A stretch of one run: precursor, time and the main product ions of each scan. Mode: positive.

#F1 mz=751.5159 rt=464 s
177.107(196)
749.434(261)
751.518(10000)

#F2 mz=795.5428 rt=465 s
226.953(222)
795.544(10000)

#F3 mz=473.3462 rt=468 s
473.292(523)
473.344(10000)

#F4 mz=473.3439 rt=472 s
473.347(10000)

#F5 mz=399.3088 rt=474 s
121.103(334)
311.292(1523)
399.308(10000)

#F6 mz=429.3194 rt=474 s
311.294(1252)
429.318(10000)

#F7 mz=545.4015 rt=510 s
283.261(451)
545.401(10000)

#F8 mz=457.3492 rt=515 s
140.070(546)
457.351(10000)

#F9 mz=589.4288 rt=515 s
80.950(590)
200.951(522)
262.924(522)
558.017(1613)
586.041(899)
587.397(638)
587.547(6309)
589.428(10000)

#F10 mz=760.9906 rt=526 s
200.952(627)
226.951(669)
760.987(10000)

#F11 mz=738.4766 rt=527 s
97.104(227)
166.089(172)
216.923(195)
735.506(261)
736.478(174)
738.475(10000)

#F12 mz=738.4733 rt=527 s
308.092(255)
735.522(251)
738.474(10000)

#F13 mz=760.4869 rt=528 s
226.950(901)
695.443(539)
760.489(10000)

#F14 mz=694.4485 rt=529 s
177.113(181)
226.951(93)
691.492(124)
694.447(10000)

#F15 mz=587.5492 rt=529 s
475.990(582)
496.004(527)
558.018(2360)
585.397(539)
587.550(10000)

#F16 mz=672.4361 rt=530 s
89.058(129)
133.087(208)
177.113(140)
216.939(92)
218.919(100)
669.439(226)
672.436(10000)

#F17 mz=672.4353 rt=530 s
133.086(235)
177.112(91)
284.267(78)
669.430(96)
672.433(10000)

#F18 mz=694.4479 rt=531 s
226.952(146)
519.269(136)
691.496(884)
692.437(124)
692.493(303)
694.447(10000)

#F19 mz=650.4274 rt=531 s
80.056(126)
80.948(110)
89.061(139)
133.087(133)
177.116(115)
211.096(114)
283.259(157)
647.436(170)
647.477(155)
648.416(115)
650.420(10000)

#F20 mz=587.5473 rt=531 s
558.020(2098)
587.550(10000)

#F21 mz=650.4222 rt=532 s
133.087(132)
647.467(522)
648.478(304)
650.421(10000)

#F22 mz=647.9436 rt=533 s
89.060(10000)
177.109(6403)

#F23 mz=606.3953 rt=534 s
133.085(100)
177.115(151)
200.951(132)
283.266(111)
603.444(853)
604.448(478)
606.395(10000)

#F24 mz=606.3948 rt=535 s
89.059(88)
200.953(135)
221.138(89)
283.262(160)
603.442(568)
604.448(297)
606.395(10000)

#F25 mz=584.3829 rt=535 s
89.059(209)
124.079(73)
128.950(84)
133.085(94)
397.365(515)
398.372(77)
558.018(284)
559.022(102)
581.378(107)
584.380(10000)

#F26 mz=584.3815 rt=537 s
111.118(88)
155.011(112)
177.115(102)
397.369(321)
398.370(114)
558.016(280)
581.364(151)
582.370(93)
584.381(10000)

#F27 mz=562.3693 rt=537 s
177.116(81)
281.294(193)
282.279(682)
283.283(118)
299.308(201)
309.331(111)
310.311(562)
311.313(76)
327.339(70)
359.224(85)
377.214(64)
421.249(73)
559.417(668)
559.514(111)
560.428(155)
562.369(10000)

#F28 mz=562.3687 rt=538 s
89.060(89)
123.044(119)
281.296(222)
282.281(1091)
283.286(132)
299.308(159)
309.325(225)
310.311(938)
311.318(194)
327.338(222)
501.363(99)
559.126(511)
559.420(972)
559.514(167)
560.128(428)
560.418(335)
560.519(136)
562.369(10000)

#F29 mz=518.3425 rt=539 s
133.086(303)
225.042(224)
270.312(203)
299.066(173)
515.345(226)
515.391(1321)
516.344(322)
516.398(1091)
516.840(212)
518.342(10000)

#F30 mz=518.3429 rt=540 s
89.060(138)
133.085(162)
515.390(1043)
516.393(297)
518.342(10000)

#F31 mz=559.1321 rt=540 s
225.055(452)
300.064(517)
313.269(386)
557.384(587)
559.130(10000)

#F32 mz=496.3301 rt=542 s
90.977(246)
109.101(332)
184.885(344)
494.565(508)
496.328(10000)

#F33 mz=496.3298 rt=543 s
158.967(510)
493.340(343)
494.564(1407)
496.329(10000)

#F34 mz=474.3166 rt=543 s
184.890(582)
200.955(536)
471.321(635)
471.364(1265)
474.316(10000)

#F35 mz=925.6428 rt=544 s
922.011(486)
923.033(597)
925.646(10000)

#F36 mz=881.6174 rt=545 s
881.618(10000)

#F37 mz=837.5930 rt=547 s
226.953(230)
469.822(228)
835.525(301)
837.588(10000)

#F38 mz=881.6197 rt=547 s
227.129(371)
881.619(10000)

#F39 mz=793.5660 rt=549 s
793.562(10000)

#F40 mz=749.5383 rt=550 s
226.958(369)
271.143(496)
747.474(521)
749.539(10000)

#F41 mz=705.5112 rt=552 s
80.949(360)
90.975(321)
140.070(372)
705.512(10000)

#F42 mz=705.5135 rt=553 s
137.058(436)
644.000(533)
703.471(463)
705.512(10000)

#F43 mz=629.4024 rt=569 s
123.042(770)
128.955(840)
129.015(10000)
184.888(738)
233.025(648)
249.114(558)
267.117(539)
479.379(1039)
629.401(2764)

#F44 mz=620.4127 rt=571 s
269.937(428)
289.943(643)
331.955(909)
351.960(797)
353.955(501)
373.964(414)
393.971(2075)
413.976(1100)
415.973(1080)
455.988(1884)
457.983(665)
475.996(1796)
477.990(3691)
478.987(504)
540.006(10000)
541.008(1043)
558.018(3330)
620.411(854)

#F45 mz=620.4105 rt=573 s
269.937(372)
289.942(638)
331.955(1168)
333.950(414)
351.959(881)
373.966(520)
393.971(2158)
413.978(1062)
415.974(1295)
455.989(1741)
457.986(453)
475.993(1960)
477.990(3369)
478.985(435)
540.007(10000)
541.009(1125)
558.018(3496)
620.412(592)

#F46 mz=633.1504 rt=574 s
129.015(197)
184.891(403)
223.064(258)
226.041(231)
242.847(194)
283.047(194)
283.265(315)
299.064(415)
311.299(238)
329.156(204)
356.074(492)
357.069(764)
361.018(280)
630.404(263)
631.414(437)
631.490(383)
633.149(10000)

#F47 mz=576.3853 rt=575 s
90.975(595)
97.103(431)
184.888(574)
573.513(431)
576.383(10000)

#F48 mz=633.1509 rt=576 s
129.015(409)
223.065(231)
225.046(369)
226.954(300)
300.063(251)
357.070(689)
358.067(288)
361.025(254)
429.296(314)
631.443(510)
633.150(10000)

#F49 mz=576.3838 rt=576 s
181.086(673)
216.921(673)
251.128(524)
302.811(592)
573.449(561)
574.438(636)
576.384(10000)

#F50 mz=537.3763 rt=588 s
184.888(600)
225.107(294)
235.124(303)
242.842(234)
281.134(363)
281.302(291)
282.276(922)
284.284(231)
285.009(228)
293.142(252)
309.132(300)
495.299(10000)
496.305(3887)
497.302(318)
535.380(399)
537.377(5420)

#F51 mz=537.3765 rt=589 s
184.888(1080)
195.100(391)
217.084(427)
225.110(895)
242.852(591)
282.278(1178)
283.281(623)
299.301(489)
495.301(10000)
496.303(3513)
537.374(6313)

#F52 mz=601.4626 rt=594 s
200.952(981)
411.359(539)
601.466(10000)

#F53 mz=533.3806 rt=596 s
179.072(540)
184.888(1203)
200.950(514)
242.846(703)
282.282(804)
346.784(520)
531.271(689)
531.385(1581)
533.381(10000)

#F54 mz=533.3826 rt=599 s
184.887(465)
197.077(194)
282.280(523)
284.809(183)
531.387(715)
531.439(292)
533.382(10000)

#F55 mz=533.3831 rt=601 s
80.947(767)
123.042(904)
184.889(1740)
191.076(435)
226.951(629)
242.848(521)
282.280(1378)
531.272(435)
531.385(1676)
531.426(1093)
533.381(10000)

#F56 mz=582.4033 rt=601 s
90.977(354)
123.042(470)
173.079(341)
181.079(337)
184.888(936)
193.085(349)
209.077(604)
293.142(410)
396.173(332)
558.013(1143)
579.429(466)
579.662(1070)
580.446(349)
580.664(522)
582.403(10000)

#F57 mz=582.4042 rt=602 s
80.949(662)
103.011(400)
181.084(520)
184.887(718)
558.020(1298)
559.036(327)
579.341(417)
579.587(451)
579.665(1555)
582.402(10000)

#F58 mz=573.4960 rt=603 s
123.042(828)
137.059(767)
181.090(585)
184.890(1063)
242.851(787)
342.770(599)
346.801(579)
571.415(619)
571.467(747)
573.498(10000)

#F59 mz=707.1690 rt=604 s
184.892(164)
223.063(237)
283.049(167)
285.011(249)
299.060(203)
300.063(151)
301.056(154)
342.780(145)
343.021(163)
355.072(324)
356.071(406)
357.065(277)
359.069(141)
430.087(204)
431.087(230)
705.461(206)
705.533(166)
707.169(10000)

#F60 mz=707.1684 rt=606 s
223.064(117)
282.052(140)
284.817(168)
287.010(167)
297.102(125)
299.063(208)
341.011(125)
355.071(312)
356.074(157)
357.066(456)
358.069(165)
361.026(152)
371.101(245)
430.090(124)
704.401(117)
704.521(121)
705.464(285)
707.169(10000)

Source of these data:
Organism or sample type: Homo sapiens
Acquired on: maXis
Study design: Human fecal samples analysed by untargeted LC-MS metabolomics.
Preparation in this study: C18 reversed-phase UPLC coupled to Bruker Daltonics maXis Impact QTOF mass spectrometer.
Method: C18 reversed-phase UPLC, Bruker maXis Impact QTOF
Material: feces
Data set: ONR - Human- QTOF
